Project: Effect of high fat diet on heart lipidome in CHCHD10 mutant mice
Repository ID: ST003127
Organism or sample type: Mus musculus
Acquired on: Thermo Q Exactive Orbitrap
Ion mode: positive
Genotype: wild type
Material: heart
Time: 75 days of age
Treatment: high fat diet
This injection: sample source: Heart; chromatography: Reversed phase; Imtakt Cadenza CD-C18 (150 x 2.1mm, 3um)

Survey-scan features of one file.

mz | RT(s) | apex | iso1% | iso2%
772.4642 | 371 | 4.4e5 | - | -
522.7951 | 371 | 4.3e5 | - | -
1029.6255 | 372 | 6.0e6 | 67 | 33
1018.1276 | 372 | 2.3e6 | 74 | -
765.9854 | 372 | 2.2e6 | 100 | -
515.3125 | 372 | 1.7e6 | 61 | -
1010.6436 | 372 | 1.3e6 | - | -
1023.6370 | 372 | 4.7e5 | - | -
496.2796 | 373 | 2.2e6 | - | -
939.6985 | 373 | 1.6e6 | 69 | -
644.4931 | 373 | 9.0e5 | - | -
1056.1396 | 373 | 6.7e5 | 172 | -
770.4625 | 373 | 4.0e5 | - | -
530.3230 | 374 | 3.1e6 | 37 | -
965.7148 | 374 | 1.8e6 | 65 | -
586.3074 | 374 | 1.2e6 | - | -
580.2918 | 374 | 9.4e5 | - | -
603.2978 | 374 | 6.6e5 | - | -
627.4070 | 374 | 5.6e5 | - | -
594.3745 | 375 | 1.1e6 | - | -
600.4664 | 375 | 7.5e5 | - | -
1098.6302 | 375 | 5.7e5 | - | -
424.3413 | 375 | 5.7e5 | - | -
1023.7228 | 376 | 1.8e6 | - | -
1062.6842 | 376 | 1.0e6 | 51 | -
550.3510 | 376 | 5.4e5 | - | -
511.3872 | 378 | 2.0e6 | - | -
346.3326 | 378 | 1.5e6 | - | -
570.4559 | 378 | 6.4e5 | - | -
613.3513 | 378 | 4.8e5 | - | -
620.3909 | 378 | 3.3e5 | - | -
487.3517 | 379 | 6.9e6 | - | -
1079.7708 | 379 | 4.1e6 | 54 | -
1056.7825 | 379 | 1.8e6 | - | -
1076.7608 | 379 | 1.6e6 | 68 | -
1008.6981 | 379 | 1.2e6 | 45 | -
1088.7007 | 379 | 8.5e5 | 56 | -
1015.7411 | 379 | 6.3e5 | - | -
566.3475 | 379 | 6.3e5 | - | -
653.4228 | 379 | 5.2e5 | - | -
1095.7442 | 379 | 5.0e5 | - | -
619.3667 | 379 | 4.9e5 | - | -
998.7730 | 379 | 4.3e5 | - | -
1037.7234 | 379 | 4.2e5 | - | -
991.7235 | 379 | 3.7e5 | - | -
1072.7269 | 380 | 6.2e6 | 66 | 21
1049.7377 | 380 | 2.0e6 | - | -
485.2887 | 380 | 2.0e6 | 39 | -
1069.7160 | 380 | 1.9e6 | 50 | 46
504.3439 | 380 | 1.6e6 | - | -
527.3853 | 380 | 1.2e6 | - | -
595.3164 | 380 | 7.7e5 | - | -
556.4403 | 380 | 7.2e5 | - | -
339.2885 | 380 | 7.2e5 | - | -
1091.6999 | 380 | 6.7e5 | - | -
606.3061 | 380 | 4.4e5 | - | -
1065.6832 | 381 | 4.1e6 | 58 | -
502.3155 | 381 | 9.4e5 | - | -
1081.6563 | 381 | 6.1e5 | - | -
286.3098 | 381 | 5.5e5 | - | -
975.6393 | 382 | 2.6e6 | 54 | -
982.6823 | 382 | 1.9e6 | 45 | 20
1004.6642 | 382 | 1.4e6 | 54 | -
612.3232 | 382 | 5.6e5 | - | -
1026.6477 | 382 | 4.8e5 | - | -
533.4085 | 382 | 4.2e5 | - | -
445.1198 | 382 | 4.1e5 | - | -
660.4670 | 382 | 3.7e5 | - | -
997.6211 | 383 | 2.3e6 | 60 | -
907.5766 | 383 | 2.2e6 | 54 | 17
313.2729 | 383 | 1.4e6 | 24 | -
667.3740 | 383 | 1.2e6 | 37 | -
949.6227 | 383 | 1.0e6 | 48 | -
971.6055 | 383 | 7.9e5 | 73 | -
1019.6045 | 383 | 5.9e5 | - | -
463.1302 | 383 | 4.7e5 | 22 | -
371.1005 | 383 | 4.2e5 | - | -
677.4600 | 383 | 3.8e5 | - | -
476.2739 | 385 | 6.4e6 | 33 | 3
436.2813 | 385 | 1.6e6 | - | -
498.2557 | 385 | 1.1e6 | 27 | -
929.5582 | 385 | 1.1e6 | 45 | -
951.5404 | 385 | 5.1e5 | - | -
598.3853 | 385 | 4.7e5 | - | -
414.3567 | 385 | 4.7e5 | - | -
558.3176 | 385 | 3.6e5 | - | -
689.3555 | 385 | 3.3e5 | - | -
496.3978 | 386 | 4.4e6 | 33 | 5
621.3319 | 386 | 2.6e6 | 33 | -
492.2480 | 386 | 1.1e6 | 30 | -
472.4002 | 386 | 1.1e6 | 33 | -
512.4150 | 386 | 8.3e5 | 25 | -
643.3138 | 386 | 6.3e5 | 36 | -
372.2893 | 386 | 3.9e5 | - | -
686.5030 | 386 | 3.8e5 | 36 | -
564.3651 | 388 | 8.1e5 | 37 | -
392.3127 | 388 | 7.8e5 | 22 | -
962.6177 | 388 | 7.5e5 | 54 | -
415.3882 | 388 | 6.5e5 | 30 | -
638.4384 | 388 | 3.7e5 | - | -
940.6359 | 389 | 1.3e6 | 53 | -
666.4326 | 389 | 1.0e6 | 34 | -
408.2864 | 389 | 6.5e5 | 38 | -
540.3651 | 390 | 3.5e6 | 30 | 6
538.3491 | 390 | 2.4e6 | 28 | -
995.6774 | 390 | 2.2e6 | 45 | -
478.3885 | 390 | 2.1e6 | 33 | -
531.3149 | 390 | 1.3e6 | 28 | -
622.4064 | 390 | 6.6e5 | 43 | -
562.3472 | 390 | 5.6e5 | 31 | -
1037.7238 | 390 | 5.0e5 | 56 | -
491.2919 | 390 | 4.4e5 | - | -
973.6956 | 392 | 5.2e6 | 47 | 15
486.3453 | 392 | 5.1e6 | - | -
525.3077 | 392 | 3.0e6 | - | -
336.3253 | 392 | 1.9e6 | 23 | -
469.3411 | 392 | 1.6e6 | 34 | -
1008.6977 | 392 | 1.4e6 | 67 | 18
982.6813 | 392 | 1.4e6 | - | -
346.3325 | 392 | 1.2e6 | 30 | -
1030.6801 | 392 | 1.2e6 | 50 | 13
376.3178 | 392 | 7.7e5 | 25 | -
933.5913 | 392 | 6.9e5 | 45 | -
972.6891 | 392 | 6.0e5 | - | -
498.4151 | 392 | 5.4e5 | 51 | -
1015.7423 | 392 | 5.3e5 | 63 | -
642.4770 | 392 | 4.5e5 | 43 | -
1004.6042 | 392 | 4.2e5 | - | -
319.2989 | 392 | 3.9e5 | 31 | -
1056.6954 | 392 | 3.8e5 | - | -
510.3547 | 393 | 3.8e6 | 30 | 4
988.6317 | 393 | 2.6e6 | 49 | 16
518.2647 | 393 | 2.4e6 | 24 | -
468.3888 | 393 | 7.8e5 | 33 | -
1010.6144 | 393 | 7.7e5 | 45 | -
1001.6519 | 393 | 6.9e5 | 60 | 34
965.6447 | 393 | 5.8e5 | - | -
1023.6349 | 393 | 5.7e5 | 58 | -
786.5987 | 393 | 4.3e5 | 43 | -
546.3561 | 393 | 3.3e5 | - | -
392.2914 | 393 | 3.3e5 | - | -
959.6063 | 394 | 4.0e6 | 51 | 16
462.2971 | 394 | 1.6e6 | 29 | -
339.2886 | 394 | 1.4e6 | 24 | -
981.5859 | 394 | 1.3e6 | 50 | 16
524.2715 | 394 | 1.1e6 | - | -
506.3235 | 394 | 9.5e5 | 23 | 78
586.3261 | 394 | 8.6e5 | 43 | -
1003.5693 | 394 | 4.9e5 | - | -
810.5988 | 394 | 4.6e5 | - | -
1027.6665 | 394 | 4.5e5 | - | -
981.6298 | 395 | 4.9e5 | 61 | -
788.6140 | 395 | 3.5e5 | - | -
518.3000 | 396 | 2.8e6 | 28 | 7
1102.6138 | 396 | 1.3e6 | 56 | 20
1109.6607 | 396 | 7.8e5 | 52 | 22
1087.6772 | 396 | 7.1e5 | 85 | 31
975.6783 | 396 | 4.0e5 | 62 | -
702.5346 | 396 | 3.5e5 | 29 | -
536.3702 | 397 | 2.1e6 | 35 | 6
1080.6339 | 397 | 1.2e6 | 56 | 15
403.2837 | 397 | 7.5e5 | 33 | -
312.3618 | 397 | 6.5e5 | - | -
639.2878 | 397 | 6.4e5 | 33 | 16
598.4515 | 397 | 5.1e5 | 25 | -
574.3857 | 397 | 4.5e5 | 39 | -
959.6844 | 397 | 3.8e5 | 92 | -
1124.5961 | 397 | 3.8e5 | - | -
555.3433 | 397 | 3.6e5 | 32 | -
623.3157 | 399 | 5.3e6 | 30 | 8
341.3043 | 399 | 2.4e6 | 25 | -
647.3477 | 399 | 8.4e5 | 38 | -
565.3128 | 399 | 6.7e5 | 40 | -
424.3625 | 399 | 5.4e5 | 23 | -
741.4775 | 399 | 4.8e5 | - | -
760.5824 | 399 | 3.9e5 | 42 | -
669.3294 | 399 | 3.2e5 | 37 | -
735.3967 | 400 | 1.8e6 | 38 | 13
742.5001 | 400 | 1.4e6 | 51 | 18
719.4225 | 400 | 1.2e6 | 50 | 13
645.2975 | 400 | 1.0e6 | 36 | -
834.5988 | 400 | 3.6e5 | - | -
811.6021 | 400 | 3.5e5 | 29 | -
636.4221 | 400 | 3.4e5 | 39 | -
1061.5626 | 401 | 5.1e5 | 54 | 35
597.3329 | 401 | 3.8e5 | 38 | -
659.2858 | 402 | 6.9e6 | 38 | 8
697.3602 | 402 | 5.9e6 | 38 | 11
724.4087 | 402 | 5.0e6 | 42 | 9
681.3417 | 402 | 2.8e6 | - | -
526.3132 | 402 | 2.8e6 | 30 | 4
696.3795 | 402 | 1.9e6 | - | -
700.3126 | 402 | 1.7e6 | 38 | 10
710.3931 | 402 | 1.7e6 | 40 | 12
695.3573 | 402 | 1.1e6 | - | -
768.3732 | 402 | 8.2e5 | 37 | -
792.4096 | 402 | 5.5e5 | 63 | -
581.2414 | 402 | 4.3e5 | 43 | -
658.5092 | 402 | 4.2e5 | 40 | -
680.3468 | 402 | 4.1e5 | - | -
